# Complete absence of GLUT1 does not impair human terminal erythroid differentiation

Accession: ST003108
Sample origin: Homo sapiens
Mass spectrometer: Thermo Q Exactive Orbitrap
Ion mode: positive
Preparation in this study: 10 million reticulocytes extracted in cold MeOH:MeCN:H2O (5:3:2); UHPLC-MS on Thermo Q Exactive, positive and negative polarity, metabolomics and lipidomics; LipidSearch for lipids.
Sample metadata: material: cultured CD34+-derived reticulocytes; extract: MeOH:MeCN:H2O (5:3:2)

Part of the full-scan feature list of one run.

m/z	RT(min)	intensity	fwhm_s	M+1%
330.2635	2.23	4.7e4	3	-
628.3833	2.23	4.7e4	2	-
277.2369	2.23	4.1e4	2	-
219.2106	2.23	4.0e4	3	-
219.1954	2.23	3.5e4	1	-
409.2920	2.23	3.2e4	2	-
453.3186	2.23	3.2e4	2	-
528.3077	2.23	1.6e4	2	-
406.1379	2.24	2.1e5	2	31
427.0672	2.24	2.0e5	2	27
322.0773	2.24	1.9e5	2	20
207.0321	2.24	1.4e5	2	-
150.0444	2.24	1.4e5	2	-
248.0587	2.24	1.4e5	2	-
163.0752	2.24	1.4e5	2	-
434.1691	2.24	1.1e5	2	31
427.3136	2.24	1.0e5	2	50
282.0504	2.24	9.5e4	2	-
191.0708	2.24	9.4e4	2	-
299.0615	2.24	9.0e4	2	-
451.8041	2.24	8.5e4	2	39
174.0400	2.24	8.1e4	1	-
365.1355	2.24	8.1e4	2	-
283.0475	2.24	7.4e4	2	-
123.0792	2.24	7.1e4	3	-
469.0520	2.24	5.9e4	2	32
168.0549	2.24	5.1e4	2	-
264.0899	2.24	4.8e4	1	-
343.1536	2.24	3.6e4	2	-
73.0482	2.24	2.6e4	2	-
73.0469	2.24	2.5e4	2	-
225.0427	2.24	2.0e4	2	-
300.0608	2.24	1.8e4	2	-
370.3676	2.24	1.7e4	5	-
308.0253	2.24	1.3e4	8	-
530.2872	2.24	7.7e4	2	23
313.1430	2.24	7.0e4	2	-
429.7911	2.24	6.6e4	2	-
335.1250	2.24	6.5e4	2	-
241.2159	2.24	2.8e4	3	-
552.2692	2.24	2.5e4	2	-
116.1437	2.24	2.3e4	15	-
797.5264	2.24	1.4e4	25	-
263.1980	2.24	1.2e4	3	-
264.2682	2.24	8.4e3	16	-
748.5407	2.25	8.1e4	2	-
367.3354	2.25	2.4e4	4	-
468.4405	2.25	1.9e4	4	-
193.1586	2.25	1.8e4	4	-
783.0662	2.25	1.1e4	13	-
768.5504	2.25	8.8e3	5	-
399.2502	2.26	2.0e5	2	-
704.5146	2.26	1.1e5	2	33
434.2072	2.26	1.4e4	2	-
660.4884	2.27	9.8e4	2	38
429.3724	2.27	4.8e4	6	33
539.1281	2.27	4.4e4	2	-
469.3647	2.27	1.6e4	4	-
953.3013	2.27	9.3e3	3	-
572.4362	2.28	1.9e5	3	-
616.4624	2.28	1.3e5	2	36
281.1720	2.28	1.1e5	2	-
661.4101	2.28	7.5e4	2	79
612.4126	2.28	5.2e4	2	-
528.4101	2.29	2.1e5	2	30
205.0858	2.29	1.6e5	2	-
317.1146	2.29	1.5e5	2	-
639.3967	2.29	9.7e4	2	72
556.1545	2.29	9.6e4	2	44
380.2556	2.29	9.2e4	28	22
568.3866	2.29	8.4e4	3	62
711.4077	2.29	7.9e4	2	-
324.2166	2.29	7.8e4	2	-
561.1100	2.29	7.5e4	3	44
158.9640	2.29	6.8e4	17	-
590.3998	2.29	6.6e4	2	63
797.4797	2.29	3.5e4	2	43
706.4521	2.29	2.7e4	3	-
135.0029	2.29	2.6e4	49	-
577.0840	2.29	1.4e4	3	-
554.1753	2.29	1.1e4	13	-
429.0879	2.29	1.0e4	3	-
228.2320	2.29	7.9e3	4	-
484.3839	2.29	2.4e5	2	27
546.3735	2.29	1.4e5	2	54
617.3840	2.29	1.2e5	2	76
595.3709	2.29	1.2e5	2	73
521.1177	2.29	9.1e4	3	46
269.2472	2.29	5.8e4	2	-
548.8512	2.29	4.9e4	2	-
489.3393	2.29	3.5e4	2	-
584.1857	2.29	3.1e4	3	57
319.2241	2.29	2.8e4	15	-
291.2293	2.29	2.6e4	2	-
684.2020	2.29	2.0e4	15	-
218.9196	2.29	1.9e4	12	-
685.2027	2.29	1.7e4	14	-
831.5538	2.29	1.1e4	8	-
424.2194	2.29	1.0e4	10	-
440.3577	2.30	2.1e5	3	23
396.3315	2.30	1.7e5	3	22
524.3597	2.30	1.5e5	2	53
573.3578	2.30	1.2e5	2	62
401.2869	2.30	1.1e5	2	-
445.3131	2.30	6.2e4	3	-
526.8383	2.30	4.8e4	2	61
597.8484	2.30	3.8e4	2	-
834.6518	2.30	1.0e4	11	-
480.3340	2.31	2.0e5	3	49
313.2345	2.31	1.8e5	3	-
502.3473	2.31	1.7e5	3	51
695.4119	2.31	1.5e5	2	41
352.3053	2.31	1.3e5	2	-
690.4565	2.31	1.2e5	2	-
335.2786	2.31	1.1e5	2	-
308.2791	2.31	1.0e5	3	-
357.2607	2.31	1.0e5	2	-
551.3447	2.31	1.0e5	2	63
482.8120	2.31	7.3e4	3	53
504.8250	2.31	6.6e4	3	-
522.3736	2.31	5.4e4	2	-
388.3932	2.31	5.3e4	5	35
259.1690	2.31	4.6e4	2	-
151.0963	2.31	4.3e4	3	-
553.8223	2.31	3.5e4	2	78
850.5523	2.31	2.6e4	17	51
848.5354	2.31	2.5e4	43	-
273.1845	2.31	2.4e4	2	-
380.3365	2.31	2.0e4	2	-
528.3081	2.31	1.4e4	5	-
304.1904	2.31	1.0e4	3	-
108.0812	2.31	7.3e3	6	-
742.5720	2.31	7.3e3	5	-
126.0915	2.31	6.7e3	9	-
247.2265	2.32	1.9e5	2	-
291.2525	2.32	1.8e5	3	-
458.3211	2.32	9.1e4	2	44
460.7989	2.32	7.4e4	2	50
425.3384	2.32	6.6e4	3	30
500.3604	2.32	6.3e4	2	-
399.3577	2.32	4.7e4	4	-
107.0707	2.32	3.9e4	3	-
898.6088	2.32	3.6e4	2	-
421.3396	2.32	3.3e4	4	-
264.2530	2.32	2.9e4	2	-
385.3460	2.32	1.7e4	6	-
782.0594	2.32	1.5e4	49	-
277.2137	2.32	1.3e4	3	-
107.9672	2.32	1.1e4	10	-
436.3415	2.32	1.0e4	6	-
206.8938	2.32	9.3e3	7	-
820.6177	2.32	9.0e3	8	-
403.3566	2.33	8.8e4	3	23
283.2628	2.33	7.8e4	3	18
456.3343	2.33	7.2e4	3	47
478.3474	2.33	7.1e4	3	52
854.5826	2.33	5.4e4	2	44
271.1690	2.33	1.7e4	2	-
815.5118	2.33	1.6e4	2	-
448.4144	2.33	1.2e4	3	-
810.5558	2.34	6.3e4	2	-
434.3212	2.34	4.9e4	2	-
345.2374	2.34	2.6e4	3	-
265.2520	2.34	2.1e4	3	-
369.1245	2.34	1.4e4	3	-
321.2396	2.35	9.4e4	5	22
281.2471	2.35	7.5e4	4	16
766.5299	2.35	7.3e4	3	39
299.2576	2.35	6.0e4	4	20
672.4199	2.35	2.9e4	6	38
343.2215	2.35	2.7e4	5	-
864.5249	2.35	2.4e4	2	59
693.3962	2.35	1.9e4	2	-
771.4856	2.35	1.8e4	2	-
90.9773	2.36	2.1e5	48	-
706.4512	2.36	2.0e5	2	45
678.4776	2.36	1.7e5	2	38
722.5037	2.36	1.2e5	3	38
727.3800	2.36	7.8e4	2	-
328.3205	2.36	7.3e4	4	20
734.4823	2.36	6.1e4	2	-
650.4382	2.36	4.9e4	7	49
350.3025	2.36	1.4e4	3	-
109.1015	2.36	1.3e4	3	-
771.5720	2.36	1.2e4	35	-
393.2972	2.36	1.1e4	8	-
330.2274	2.36	9.0e3	13	-
613.1817	2.36	8.4e3	8	-
634.4514	2.36	1.5e5	2	40
401.3409	2.36	9.0e4	3	29
718.5301	2.36	6.3e4	2	-
764.5216	2.36	3.6e4	17	-
639.4069	2.36	2.2e4	2	-
839.5123	2.36	1.2e4	42	-
781.0505	2.36	8.0e3	11	-
441.2971	2.36	7.7e3	2	-
75.1006	2.36	6.3e3	4	-
148.0966	2.36	5.8e3	3	-
590.4253	2.37	1.4e5	3	31
674.5038	2.37	8.4e4	2	31
